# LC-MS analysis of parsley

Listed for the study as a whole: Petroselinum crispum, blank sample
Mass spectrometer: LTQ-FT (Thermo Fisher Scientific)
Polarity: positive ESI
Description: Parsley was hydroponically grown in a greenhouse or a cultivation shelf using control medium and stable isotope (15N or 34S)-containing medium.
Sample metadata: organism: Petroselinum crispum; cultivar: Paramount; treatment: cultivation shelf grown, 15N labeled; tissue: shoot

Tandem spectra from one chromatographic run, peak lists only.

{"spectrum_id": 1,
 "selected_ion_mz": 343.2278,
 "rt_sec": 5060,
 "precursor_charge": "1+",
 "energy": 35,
 "mass_to_charge": [325.2471, 307.2791, 287.2039, 269.2249, 261.3043, 259.0498, 245.0582, 243.1566, 227.1732, 221.2288, 191.0867, 177.0935, 163.0966, 149.0609],
 "RelativeIntensity": [9999, 655, 588, 294, 502, 378, 4392, 510, 507, 406, 550, 1583, 419, 707]}

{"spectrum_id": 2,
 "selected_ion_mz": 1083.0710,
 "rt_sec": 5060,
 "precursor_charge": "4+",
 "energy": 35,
 "mass_to_charge": [1334.0834, 1305.4801, 1304.7366, 1304.0381, 1271.5382, 1247.8137, 1246.9602, 1117.1926, 1034.5182, 918.1764, 917.3894, 908.5043, 851.8314, 515.2659],
 "RelativeIntensity": [1011, 1922, 8446, 1011, 4389, 9999, 3103, 1075, 895, 1545, 8383, 793, 1691, 939]}

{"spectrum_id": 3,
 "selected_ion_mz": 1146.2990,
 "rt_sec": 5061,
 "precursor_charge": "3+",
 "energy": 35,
 "mass_to_charge": [1455.8066, 1426.5970, 1378.9366, 1377.6804, 1221.4425, 1193.1924, 1133.5125, 1127.5825, 1062.2856, 1051.1310, 1043.3770, 1010.1549, 1004.8025, 578.1420],
 "RelativeIntensity": [8676, 3576, 3667, 2912, 3056, 9999, 2759, 5146, 5351, 5039, 2893, 2749, 6362, 2890]}

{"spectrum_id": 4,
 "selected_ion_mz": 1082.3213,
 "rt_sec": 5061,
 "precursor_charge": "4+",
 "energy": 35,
 "mass_to_charge": [1978.8993, 1625.1230, 1331.2629, 1304.1804, 1303.1670, 1255.2573, 1247.7671, 1247.0413, 1245.9990, 1233.0192, 917.3440, 916.2930, 909.0778, 786.3436],
 "RelativeIntensity": [1543, 1324, 1442, 3005, 1237, 1999, 2575, 8520, 2468, 2588, 9999, 1294, 1283, 1290]}

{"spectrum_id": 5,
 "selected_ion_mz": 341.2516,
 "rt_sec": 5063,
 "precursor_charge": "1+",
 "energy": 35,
 "mass_to_charge": [323.3131, 305.2997, 299.2647, 295.2051, 259.0013, 245.2465, 243.1471, 231.1396, 217.1946, 172.9897, 149.0906, 135.0706, 121.0329, 107.0697],
 "RelativeIntensity": [9999, 351, 246, 203, 212, 341, 340, 322, 345, 221, 413, 648, 388, 272]}

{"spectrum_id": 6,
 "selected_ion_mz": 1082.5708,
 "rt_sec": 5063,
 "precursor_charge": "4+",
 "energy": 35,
 "mass_to_charge": [1333.8364, 1304.9399, 1304.2849, 1271.2213, 1247.9451, 1247.2544, 1246.4480, 918.2427, 917.4546, 916.4377, 907.9592, 851.8737, 850.8197, 414.7816],
 "RelativeIntensity": [1877, 2983, 9999, 2002, 2386, 8900, 3164, 1673, 6025, 3742, 1734, 2469, 2785, 1953]}

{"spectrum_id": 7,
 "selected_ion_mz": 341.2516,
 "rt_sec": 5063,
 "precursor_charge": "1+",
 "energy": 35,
 "mass_to_charge": [325.3646, 307.2348, 301.2174, 287.1245, 259.2583, 245.2003, 243.0486, 221.1880, 207.1933, 177.1489, 163.0677, 149.0787, 145.0671, 134.9793],
 "RelativeIntensity": [9999, 853, 303, 482, 406, 2042, 446, 736, 299, 1088, 352, 432, 331, 313]}

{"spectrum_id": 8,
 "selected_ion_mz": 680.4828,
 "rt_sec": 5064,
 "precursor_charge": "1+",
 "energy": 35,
 "mass_to_charge": [662.3803, 652.8867, 645.0699, 638.2824, 635.4102, 624.2147, 591.3498, 538.4111, 536.2337, 532.6133, 301.3559, 285.1765, 272.0440, 255.0696],
 "RelativeIntensity": [9999, 1772, 1633, 1911, 2152, 1905, 1633, 2600, 1936, 2457, 7431, 1636, 1907, 1774]}

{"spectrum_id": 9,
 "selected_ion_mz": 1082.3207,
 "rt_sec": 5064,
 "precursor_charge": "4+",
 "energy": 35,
 "mass_to_charge": [1612.2069, 1376.7231, 1305.8064, 1304.0703, 1254.6709, 1247.6533, 1246.8209, 1171.7181, 1127.1831, 1058.7791, 917.1848, 853.2734, 795.0336, 515.5800],
 "RelativeIntensity": [1677, 2003, 2868, 9999, 1660, 7543, 5019, 1415, 1346, 1539, 8036, 1687, 1073, 1203]}

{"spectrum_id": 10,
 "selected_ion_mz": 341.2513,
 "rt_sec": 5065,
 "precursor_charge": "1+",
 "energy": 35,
 "mass_to_charge": [323.2523, 305.2950, 299.2144, 247.1960, 245.1490, 231.1247, 217.1018, 203.0785, 163.1135, 151.0409, 149.1008, 135.0900, 120.9736, 109.0317],
 "RelativeIntensity": [9999, 317, 269, 801, 322, 449, 579, 211, 207, 284, 374, 786, 396, 217]}

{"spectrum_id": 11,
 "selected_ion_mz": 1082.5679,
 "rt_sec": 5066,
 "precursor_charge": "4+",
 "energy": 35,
 "mass_to_charge": [1377.1499, 1313.2798, 1304.7124, 1304.1084, 1271.1702, 1247.7849, 1247.0245, 1246.2697, 1238.0480, 917.4752, 916.7544, 907.6650, 851.1016, 415.3165],
 "RelativeIntensity": [1841, 1741, 8105, 5302, 1598, 4072, 9999, 3510, 1800, 5468, 6738, 2605, 3340, 2761]}

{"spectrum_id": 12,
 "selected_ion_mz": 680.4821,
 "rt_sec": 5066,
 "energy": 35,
 "mass_to_charge": [671.9444, 670.8514, 663.5142, 662.6096, 657.1944, 636.0564, 620.5089, 598.5765, 583.7288, 532.2953, 521.2752, 519.4013, 302.2297, 301.2540],
 "RelativeIntensity": [3110, 4018, 9999, 6220, 6977, 3794, 3342, 3369, 3340, 5131, 3796, 3344, 3161, 6391]}

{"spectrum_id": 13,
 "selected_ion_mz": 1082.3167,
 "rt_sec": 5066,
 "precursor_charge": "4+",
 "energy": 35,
 "mass_to_charge": [1979.9354, 1376.9503, 1375.9484, 1303.9805, 1247.8794, 1247.2268, 1246.5209, 917.5681, 916.9438, 916.3076, 894.0084, 859.2441, 851.8960, 727.1945],
 "RelativeIntensity": [1937, 3313, 2744, 8222, 2341, 4270, 4262, 5034, 4663, 9999, 2348, 3567, 3215, 2502]}

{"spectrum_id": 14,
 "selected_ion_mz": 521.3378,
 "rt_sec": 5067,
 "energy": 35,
 "mass_to_charge": [503.5079, 485.4029, 477.1807, 461.4125, 454.3571, 447.1039, 417.6658, 238.1538, 185.0815, 148.8324],
 "RelativeIntensity": [9999, 196, 102, 276, 212, 110, 194, 206, 4253, 111]}

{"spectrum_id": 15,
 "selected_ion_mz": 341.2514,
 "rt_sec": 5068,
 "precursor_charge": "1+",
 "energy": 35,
 "mass_to_charge": [323.3347, 305.2639, 299.3225, 285.2319, 271.1509, 259.1805, 247.2813, 245.2339, 231.0750, 229.1565, 217.0716, 149.0901, 135.0417, 120.9881],
 "RelativeIntensity": [9999, 295, 435, 293, 298, 311, 738, 437, 559, 314, 654, 311, 633, 349]}

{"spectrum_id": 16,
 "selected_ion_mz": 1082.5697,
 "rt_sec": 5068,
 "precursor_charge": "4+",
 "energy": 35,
 "mass_to_charge": [1675.3400, 1333.5170, 1312.9033, 1304.2930, 1270.9797, 1247.5421, 1246.8167, 1245.9114, 1238.8134, 1117.1018, 1066.4832, 1049.3745, 918.0740, 917.2341],
 "RelativeIntensity": [958, 1333, 959, 7035, 1238, 4509, 7436, 2763, 971, 3452, 1296, 1203, 1102, 9999]}

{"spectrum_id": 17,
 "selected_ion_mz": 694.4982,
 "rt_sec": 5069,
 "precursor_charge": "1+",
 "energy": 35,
 "mass_to_charge": [676.0272, 664.0196, 663.3749, 607.2905],
 "RelativeIntensity": [158, 110, 9999, 646]}

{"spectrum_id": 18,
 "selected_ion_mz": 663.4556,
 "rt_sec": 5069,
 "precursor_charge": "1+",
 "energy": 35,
 "mass_to_charge": [646.3253, 608.3653, 607.3495, 552.3262, 551.2974, 496.4108, 495.4088],
 "RelativeIntensity": [209, 8944, 9999, 3772, 4389, 312, 545]}

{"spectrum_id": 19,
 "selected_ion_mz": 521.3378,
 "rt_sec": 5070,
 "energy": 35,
 "mass_to_charge": [504.0335, 503.3875, 467.0497, 463.3327, 421.2462, 376.3358, 185.0566],
 "RelativeIntensity": [139, 9999, 110, 148, 136, 124, 3427]}

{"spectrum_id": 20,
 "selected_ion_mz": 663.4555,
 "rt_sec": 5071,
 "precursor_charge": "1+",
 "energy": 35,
 "mass_to_charge": [645.9595, 608.3538, 607.3170, 552.3915, 551.2761, 496.5178, 495.4588],
 "RelativeIntensity": [179, 9999, 8705, 4506, 3247, 244, 359]}

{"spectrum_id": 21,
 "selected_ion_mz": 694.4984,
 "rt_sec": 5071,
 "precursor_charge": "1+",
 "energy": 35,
 "mass_to_charge": [663.3586, 607.4081],
 "RelativeIntensity": [9999, 709]}

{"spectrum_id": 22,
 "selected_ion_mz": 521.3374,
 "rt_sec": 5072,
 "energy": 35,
 "mass_to_charge": [503.4895, 489.1486, 429.4684, 379.3195, 269.9297, 259.1741, 251.3164, 184.9912],
 "RelativeIntensity": [9999, 147, 107, 100, 100, 151, 151, 2807]}

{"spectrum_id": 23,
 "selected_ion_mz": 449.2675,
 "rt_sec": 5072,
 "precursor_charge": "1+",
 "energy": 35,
 "mass_to_charge": [433.2004, 431.4312, 430.4854, 420.9850, 418.5096, 408.3362, 407.4365, 405.2197, 403.6709, 394.4278, 362.2952, 307.2692, 302.2400, 291.2730],
 "RelativeIntensity": [2320, 9999, 3803, 1907, 2195, 1903, 3430, 1204, 936, 4538, 2035, 3864, 2186, 2348]}

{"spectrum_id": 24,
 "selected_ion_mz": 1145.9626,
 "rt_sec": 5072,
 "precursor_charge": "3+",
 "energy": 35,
 "mass_to_charge": [1532.3776, 1473.5929, 1378.4719, 1314.2808, 1296.5828, 1223.2732, 1222.5621, 1194.0425, 1134.7356, 1062.2617, 990.7646, 969.5272, 932.8121, 893.8715],
 "RelativeIntensity": [1650, 3579, 2035, 1754, 9999, 2553, 3020, 2066, 4738, 1965, 1715, 2346, 1800, 1769]}

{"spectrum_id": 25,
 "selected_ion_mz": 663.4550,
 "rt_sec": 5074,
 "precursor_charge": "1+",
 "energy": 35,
 "mass_to_charge": [645.4803, 607.4183, 551.3159, 495.3715],
 "RelativeIntensity": [156, 9999, 4055, 410]}

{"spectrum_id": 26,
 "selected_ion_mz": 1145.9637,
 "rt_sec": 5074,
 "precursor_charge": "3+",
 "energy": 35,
 "mass_to_charge": [1473.6194, 1472.9142, 1455.4402, 1378.6189, 1296.2029, 1222.2285, 1139.9037, 1128.4766, 1127.6256, 1063.0896, 1062.3823, 1005.1644, 993.4285, 827.4034],
 "RelativeIntensity": [9023, 6933, 3964, 4011, 8075, 9999, 2534, 4460, 2536, 3613, 9999, 5263, 3847, 2505]}

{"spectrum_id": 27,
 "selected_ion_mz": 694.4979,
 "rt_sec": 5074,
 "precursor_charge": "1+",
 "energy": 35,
 "mass_to_charge": [663.4488, 607.4735],
 "RelativeIntensity": [9999, 433]}

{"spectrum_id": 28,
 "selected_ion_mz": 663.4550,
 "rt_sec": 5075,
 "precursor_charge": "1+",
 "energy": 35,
 "mass_to_charge": [646.5945, 633.7988, 608.3739, 607.3630, 577.4195, 552.4026, 551.3273, 496.4224, 495.5850],
 "RelativeIntensity": [247, 168, 9999, 8857, 106, 3715, 4248, 283, 226]}

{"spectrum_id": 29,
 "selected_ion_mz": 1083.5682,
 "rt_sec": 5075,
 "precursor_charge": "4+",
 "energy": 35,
 "mass_to_charge": [1334.8818, 1305.9724, 1305.2419, 1272.1079, 1248.4509, 1247.5326, 1239.2122, 1118.0137, 918.6167, 917.7567, 916.9393, 853.1307, 852.3204, 415.3437],
 "RelativeIntensity": [2149, 2151, 8534, 2741, 9999, 4514, 772, 1520, 1932, 8852, 1846, 1059, 2627, 2312]}

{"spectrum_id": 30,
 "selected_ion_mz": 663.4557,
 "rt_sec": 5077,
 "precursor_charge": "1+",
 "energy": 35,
 "mass_to_charge": [645.5185, 607.3366, 551.3334, 495.4722],
 "RelativeIntensity": [184, 9999, 4504, 402]}
